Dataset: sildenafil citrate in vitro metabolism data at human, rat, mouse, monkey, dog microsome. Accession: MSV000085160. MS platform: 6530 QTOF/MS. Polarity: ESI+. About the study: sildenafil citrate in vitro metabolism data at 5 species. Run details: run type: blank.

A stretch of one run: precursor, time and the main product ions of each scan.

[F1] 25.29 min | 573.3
[
573.3/100
343.1/35
501.2/12
271.1/4
502.2/4
344.1/3
125.0/3
486.2/2
253.1/2
573.5/1
118.0/1
374.4/1
325.8/1
431.8/1
438.8/1
381.8/1
325.1/1
274.4/1
485.2/1
529.2/1
461.9/1
242.9/1
459.8/1
380.8/1
167.1/1
429.2/1
419.8/1
518.2/1
]

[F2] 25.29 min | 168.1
[
111.9/100
105.0/38
127.0/23
102.9/18
106.1/15
101.0/11
108.1/10
165.4/8
112.0/7
112.1/6
112.0/6
124.7/6
112.1/5
111.0/5
150.8/5
105.9/5
]

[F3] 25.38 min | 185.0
[
101.0/100
104.9/11
102.9/10
133.0/4
136.9/3
131.9/3
101.1/2
126.9/2
140.9/2
101.3/2
103.1/1
103.1/1
102.0/1
]

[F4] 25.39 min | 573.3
[
573.3/100
343.1/35
501.2/17
344.1/8
271.1/5
485.2/3
502.2/2
325.1/2
253.2/2
573.4/2
378.7/1
573.5/1
304.9/1
353.3/1
413.2/1
365.8/1
351.9/1
408.8/1
379.8/1
289.9/1
503.2/1
340.9/1
275.9/1
336.3/1
457.2/1
396.3/1
573.6/1
573.2/1
]

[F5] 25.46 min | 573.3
[
573.3/100
343.1/27
501.2/17
271.1/6
344.1/5
485.2/5
325.1/4
502.2/4
254.1/2
326.1/2
420.4/2
573.5/2
329.2/2
467.7/1
343.4/1
384.8/1
146.1/1
272.1/1
395.8/1
573.6/1
391.9/1
253.1/1
336.3/1
408.8/1
413.2/1
389.3/1
258.9/1
385.2/1
]

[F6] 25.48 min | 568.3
[
100.0/100
143.1/16
170.1/12
314.3/11
101.1/10
338.9/7
399.6/7
117.1/6
218.9/6
157.9/5
214.9/5
376.8/5
404.8/5
384.8/5
419.8/5
451.9/5
254.6/5
404.9/5
446.8/4
463.7/4
300.9/4
337.3/4
530.2/4
192.0/4
116.9/3
476.9/3
219.0/3
155.1/3
]

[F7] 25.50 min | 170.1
[
101.0/100
105.0/59
163.9/33
102.9/30
108.6/23
148.1/11
118.5/10
148.2/8
155.2/8
104.7/7
111.9/7
110.4/7
101.0/7
160.8/7
161.7/6
]

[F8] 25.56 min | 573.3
[
573.3/100
343.1/38
501.2/20
271.1/7
344.1/7
502.2/4
485.2/4
253.1/3
457.2/2
272.1/2
413.2/2
432.8/2
357.8/2
436.8/2
448.8/2
189.0/1
409.8/1
495.9/1
100.1/1
274.9/1
551.7/1
161.0/1
267.9/1
170.0/1
414.8/1
325.8/1
499.8/1
303.8/1
]

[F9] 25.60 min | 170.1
[
101.0/100
103.3/20
126.9/19
130.0/16
101.9/10
125.0/9
101.0/8
126.2/6
156.1/6
131.7/6
110.2/6
102.1/6
116.8/6
120.6/5
147.2/5
]

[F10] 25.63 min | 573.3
[
573.3/100
343.1/25
501.2/11
344.1/6
502.2/3
253.1/2
485.2/2
271.1/1
457.2/1
573.5/1
354.9/1
487.2/1
272.1/1
377.3/1
557.3/1
316.8/1
426.8/1
573.4/1
369.1/1
341.3/1
371.3/1
362.3/1
349.9/1
424.3/1
374.7/1
308.8/1
325.1/1
410.8/1
]

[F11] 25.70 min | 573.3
[
573.3/100
343.1/23
501.2/12
502.2/3
253.1/3
276.9/3
271.1/2
344.1/2
485.2/2
325.8/2
341.8/1
131.0/1
573.5/1
388.8/1
340.9/1
411.7/1
429.2/1
408.8/1
327.0/1
469.3/1
352.9/1
413.2/1
383.3/1
358.8/1
368.9/1
352.3/1
445.7/1
354.8/1
]

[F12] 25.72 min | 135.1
[
105.0/100
122.1/66
101.9/43
117.9/20
105.6/18
106.8/17
114.1/14
126.1/13
105.0/12
121.0/11
101.1/11
125.4/11
]

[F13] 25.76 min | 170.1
[
100.9/100
120.0/77
134.9/45
130.0/30
105.0/29
105.0/15
121.0/14
120.7/12
161.0/11
129.0/10
134.9/8
105.1/7
100.0/7
118.9/6
155.2/6
103.3/6
130.7/6
111.0/6
130.2/6
]

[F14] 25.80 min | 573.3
[
573.3/100
343.1/29
501.2/15
344.1/5
345.1/3
502.2/3
271.1/3
254.1/2
452.3/2
485.2/2
573.5/2
356.3/1
253.1/1
100.0/1
291.9/1
325.8/1
434.1/1
178.1/1
232.9/1
311.2/1
459.8/1
305.3/1
236.0/1
429.2/1
318.4/1
272.1/1
242.8/1
309.8/1
]

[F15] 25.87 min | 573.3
[
573.3/100
343.1/29
501.2/14
344.1/4
253.1/3
502.2/3
485.2/2
325.1/2
271.1/2
218.9/2
294.6/2
573.5/2
294.8/1
446.8/1
314.9/1
302.3/1
335.4/1
518.9/1
100.0/1
354.3/1
348.9/1
187.9/1
171.9/1
395.3/1
328.8/1
347.8/1
342.7/1
136.1/1
]

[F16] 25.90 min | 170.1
[
122.9/100
140.0/33
109.0/17
153.1/17
166.9/14
140.9/12
130.8/10
131.5/9
102.4/8
115.1/7
127.6/7
118.1/6
126.1/6
109.9/6
130.6/6
109.9/5
]

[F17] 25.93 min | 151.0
[
101.0/100
127.0/31
125.0/21
106.1/8
101.7/6
103.0/5
101.4/4
102.9/3
124.0/3
113.0/3
136.2/2
130.5/2
101.3/2
133.7/2
100.2/2
101.8/2
102.7/2
117.0/2
106.5/2
106.2/2
]

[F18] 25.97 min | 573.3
[
573.3/100
343.1/19
501.2/11
271.1/4
344.1/3
502.2/3
485.2/2
503.2/2
573.5/2
464.8/1
205.1/1
345.1/1
325.1/1
436.8/1
387.3/1
183.0/1
309.8/1
383.8/1
383.1/1
442.7/1
111.1/1
305.9/1
327.1/1
248.8/1
254.1/1
246.8/1
390.3/1
180.1/1
]

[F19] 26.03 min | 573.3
[
573.3/100
343.1/25
501.2/10
271.1/7
344.1/5
502.2/3
253.1/3
202.9/2
573.5/2
356.9/2
338.8/1
349.9/1
252.9/1
225.1/1
325.1/1
350.8/1
289.1/1
362.3/1
342.4/1
358.8/1
388.7/1
253.9/1
503.2/1
573.4/1
278.9/1
102.1/1
310.9/1
116.9/1
]

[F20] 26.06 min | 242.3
[
100.1/100
142.2/22
101.1/13
121.0/11
101.0/7
111.0/5
102.0/4
109.0/4
130.2/3
143.2/3
110.0/3
128.1/3
113.0/2
105.0/2
100.2/2
184.2/2
200.9/2
206.9/2
120.0/2
129.0/2
147.0/2
114.0/2
177.1/1
101.0/1
122.9/1
139.0/1
162.0/1
115.0/1
]

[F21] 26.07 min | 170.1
[
101.0/100
105.0/73
104.0/65
107.0/16
146.2/13
123.5/12
147.5/12
112.1/10
142.9/9
108.6/9
123.2/9
144.8/9
149.9/8
104.0/7
122.0/7
]

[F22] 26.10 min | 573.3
[
573.3/100
343.1/32
501.2/11
271.1/6
502.2/6
344.1/3
366.4/2
438.8/2
309.8/2
208.9/2
342.4/1
301.0/1
496.8/1
388.3/1
433.8/1
573.5/1
408.9/1
398.8/1
382.8/1
190.9/1
453.8/1
332.9/1
274.8/1
346.2/1
181.1/1
384.8/1
340.0/1
452.7/1
]

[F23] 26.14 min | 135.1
[
105.0/100
108.0/85
106.2/46
121.1/42
120.1/20
104.3/17
105.8/10
122.5/8
121.1/8
118.6/8
104.4/8
100.3/8
]

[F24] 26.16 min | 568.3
[
100.0/100
101.1/17
404.8/13
102.1/11
300.3/10
394.7/10
288.8/9
378.8/9
198.9/9
116.9/8
375.8/7
336.3/7
430.8/7
328.3/7
187.9/7
158.9/7
408.8/6
331.8/6
485.4/6
396.9/6
388.8/6
354.8/6
416.9/6
300.9/5
412.9/5
407.8/5
137.1/5
394.9/5
]

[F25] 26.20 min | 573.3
[
573.3/100
343.1/42
501.2/15
271.1/5
502.2/5
126.1/5
344.1/3
399.9/2
325.1/2
175.0/2
370.3/2
446.1/2
289.8/2
253.1/2
312.8/2
573.5/2
185.9/2
357.3/2
573.4/1
403.8/1
326.1/1
211.1/1
267.9/1
106.0/1
485.2/1
408.8/1
456.8/1
503.2/1
]

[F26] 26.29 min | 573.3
[
573.3/100
343.1/34
501.2/13
502.2/4
344.1/4
253.1/3
271.1/3
485.2/3
209.1/2
325.1/2
573.5/2
443.7/2
573.5/2
310.9/2
445.2/1
352.3/1
326.3/1
231.9/1
488.8/1
345.1/1
414.2/1
127.9/1
430.2/1
258.9/1
378.9/1
288.9/1
289.1/1
369.3/1
]

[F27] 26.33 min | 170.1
[
162.9/100
102.9/87
102.0/21
154.5/15
101.0/12
164.9/10
152.2/10
124.7/10
129.8/10
133.8/9
]

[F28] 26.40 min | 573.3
[
573.3/100
343.1/27
501.2/11
271.1/7
344.1/4
502.2/3
325.1/3
485.2/3
418.8/2
270.9/2
140.9/2
573.5/2
387.2/1
401.3/1
274.9/1
311.9/1
390.7/1
396.3/1
438.8/1
272.9/1
289.1/1
350.9/1
502.3/1
379.9/1
461.0/1
136.1/1
314.9/1
384.8/1
]

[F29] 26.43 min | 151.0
[
101.0/100
125.0/36
103.0/21
116.1/12
127.0/9
121.0/8
113.1/7
104.0/6
102.9/5
127.3/5
101.8/5
101.3/5
125.0/5
102.0/3
100.2/3
102.0/3
127.4/2
151.0/2
148.9/2
101.0/2
101.7/2
]

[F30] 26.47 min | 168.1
[
125.0/100
101.0/69
160.9/38
118.1/14
125.0/11
125.1/11
142.6/9
101.1/9
125.1/7
120.6/7
156.1/7
105.1/7
100.9/6
116.2/6
]

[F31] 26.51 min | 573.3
[
573.3/100
343.1/26
501.2/12
344.1/10
502.2/3
441.9/2
503.2/2
325.1/2
565.2/2
189.1/2
366.8/2
279.1/2
271.1/2
394.8/2
437.8/1
297.4/1
496.8/1
343.9/1
573.5/1
166.9/1
320.5/1
305.9/1
402.3/1
472.7/1
469.8/1
407.3/1
573.4/1
485.2/1
]

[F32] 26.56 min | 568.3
[
100.0/100
101.1/25
358.9/12
118.9/9
322.9/7
296.3/7
372.7/6
388.8/6
285.8/6
387.2/6
450.8/6
348.0/6
253.9/6
382.8/5
397.8/5
100.2/5
234.9/4
447.8/4
325.9/4
330.8/4
151.1/4
274.8/4
116.9/4
143.1/4
342.9/4
371.3/4
407.8/4
354.9/4
]

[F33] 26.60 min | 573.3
[
573.3/100
343.1/32
501.2/11
271.1/8
344.1/7
502.2/4
393.9/3
485.2/3
325.1/2
354.8/2
398.3/2
360.9/2
429.2/2
573.5/2
289.1/1
341.9/1
345.3/1
422.9/1
496.8/1
380.8/1
160.9/1
262.8/1
123.1/1
332.9/1
444.2/1
340.0/1
253.1/1
288.9/1
]

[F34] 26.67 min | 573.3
[
573.3/100
343.1/27
501.2/11
344.1/9
502.2/7
253.1/4
271.1/3
116.9/3
356.3/2
412.3/2
122.9/2
301.8/2
207.8/2
151.0/2
573.5/2
328.8/2
485.2/2
325.1/1
416.2/1
348.3/1
345.1/1
224.9/1
302.4/1
110.0/1
339.3/1
360.8/1
556.7/1
214.9/1
]

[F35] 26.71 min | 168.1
[
101.0/100
105.9/54
130.9/52
102.0/46
115.6/22
134.9/21
121.0/16
119.6/11
112.8/9
109.7/9
147.8/8
162.8/8
132.0/8
101.2/8
156.4/7
]

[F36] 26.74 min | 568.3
[
100.0/100
101.0/14
347.8/13
378.8/11
361.4/9
449.6/8
125.1/8
323.4/7
334.9/7
162.9/7
328.8/7
313.3/7
297.9/7
306.9/7
432.8/6
350.8/6
391.8/6
358.7/6
354.8/6
448.8/6
318.3/6
158.9/6
266.9/5
299.8/5
233.5/5
194.9/5
253.1/5
399.3/5
]

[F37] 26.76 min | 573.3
[
573.3/100
343.1/25
501.2/14
502.2/4
325.1/3
170.0/3
486.2/3
395.1/3
144.0/2
289.1/2
353.3/2
271.1/2
297.0/2
321.8/2
414.8/2
185.0/2
432.3/2
253.1/2
573.5/1
377.7/1
177.1/1
226.2/1
283.3/1
485.2/1
437.7/1
124.1/1
184.0/1
354.3/1
]

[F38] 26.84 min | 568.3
[
100.0/100
307.5/13
406.2/12
277.9/9
314.8/8
322.9/8
159.0/8
419.2/7
420.8/7
181.1/7
381.8/7
441.1/6
360.8/6
443.7/6
369.3/6
449.8/6
158.9/6
100.2/5
136.1/5
199.0/5
356.8/5
326.8/5
354.3/5
452.8/5
310.9/5
322.3/5
362.8/4
351.2/4
]

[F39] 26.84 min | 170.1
[
103.0/100
101.0/57
124.0/29
102.0/28
126.0/27
100.9/15
104.6/8
102.4/8
118.2/6
100.3/6
126.5/6
138.6/5
134.7/4
]

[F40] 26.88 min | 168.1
[
109.0/100
144.0/67
142.9/39
127.9/32
141.2/30
103.0/28
101.0/15
161.1/10
107.5/9
110.6/8
141.2/8
101.0/8
]

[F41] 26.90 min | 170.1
[
105.0/100
105.0/71
109.0/46
131.1/44
101.0/43
125.9/42
120.9/31
104.0/22
102.4/18
116.0/16
103.4/13
156.1/9
161.4/9
122.7/8
109.0/8
163.2/8
107.9/8
148.2/8
117.8/7
103.7/7
]

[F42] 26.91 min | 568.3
[
100.0/100
101.1/19
116.0/14
303.9/12
143.1/12
198.9/12
434.8/11
354.1/10
433.8/10
314.9/9
390.9/9
399.0/9
118.9/9
388.3/7
286.9/6
397.9/6
305.4/6
250.9/6
343.7/6
123.1/6
490.7/6
534.3/5
365.2/5
100.3/5
179.1/5
334.8/5
100.6/5
434.8/5
]

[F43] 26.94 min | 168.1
[
115.1/100
103.0/62
107.0/58
123.0/48
100.9/28
110.0/23
111.0/20
114.6/18
113.6/10
155.9/10
115.4/9
134.4/9
136.0/7
]

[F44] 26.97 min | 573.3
[
573.3/100
343.1/30
501.2/16
325.1/4
271.1/4
344.1/4
502.2/3
520.7/2
331.3/2
416.8/2
373.8/2
174.9/2
253.1/2
429.2/2
468.8/1
362.8/1
456.8/1
573.5/1
258.9/1
424.2/1
184.0/1
291.9/1
326.3/1
379.9/1
324.8/1
169.1/1
363.0/1
323.8/1
]

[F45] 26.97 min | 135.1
[
102.0/100
105.0/66
105.0/12
105.3/9
125.1/9
108.2/8
121.8/7
131.6/7
]

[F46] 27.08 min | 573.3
[
573.3/100
343.1/40
501.2/15
344.1/9
271.1/5
485.2/4
502.2/4
436.8/4
573.4/2
133.1/2
427.8/2
352.8/2
378.0/2
193.0/2
330.3/2
463.5/2
222.9/2
470.8/2
573.5/2
325.1/2
125.1/1
383.3/1
352.9/1
371.3/1
325.0/1
143.0/1
387.8/1
409.8/1
]

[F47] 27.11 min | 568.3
[
100.0/100
398.8/12
145.1/12
347.8/12
347.8/11
118.9/11
101.1/10
506.2/9
392.3/9
405.3/9
335.3/8
161.1/8
318.8/7
302.3/7
332.9/6
333.5/6
135.0/6
198.9/6
301.9/6
181.1/6
143.1/5
380.8/5
444.3/5
183.0/5
370.8/5
400.8/5
434.8/4
464.8/4
]

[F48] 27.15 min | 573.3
[
573.3/100
343.1/34
501.2/15
502.2/8
344.1/7
485.2/4
253.1/4
271.1/3
324.8/3
379.8/2
543.4/2
573.5/2
330.9/2
400.8/2
345.1/2
374.8/2
410.8/2
307.9/1
322.8/1
503.2/1
386.1/1
104.1/1
273.1/1
510.2/1
547.2/1
349.4/1
405.8/1
271.0/1
]

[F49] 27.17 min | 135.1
[
113.2/100
113.3/15
113.4/10
113.3/8
118.1/5
121.1/5
107.2/4
125.7/4
]

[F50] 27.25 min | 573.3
[
573.3/100
343.1/23
501.2/11
502.2/8
344.1/6
325.1/2
271.1/2
361.8/2
213.0/2
354.4/2
254.8/1
573.6/1
272.1/1
345.1/1
253.1/1
116.9/1
352.8/1
403.9/1
449.0/1
504.0/1
467.2/1
573.5/1
218.9/1
314.9/1
503.2/1
266.9/1
122.9/1
229.0/1
]

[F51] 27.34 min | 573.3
[
573.3/100
343.1/28
501.2/11
271.1/5
502.2/4
441.7/3
253.1/3
289.1/2
345.1/2
485.2/2
324.8/2
147.0/2
384.0/2
573.6/2
439.8/2
412.1/2
529.2/2
325.1/2
436.8/2
344.1/2
336.8/1
457.2/1
250.8/1
573.4/1
503.2/1
415.4/1
454.8/1
367.8/1
]
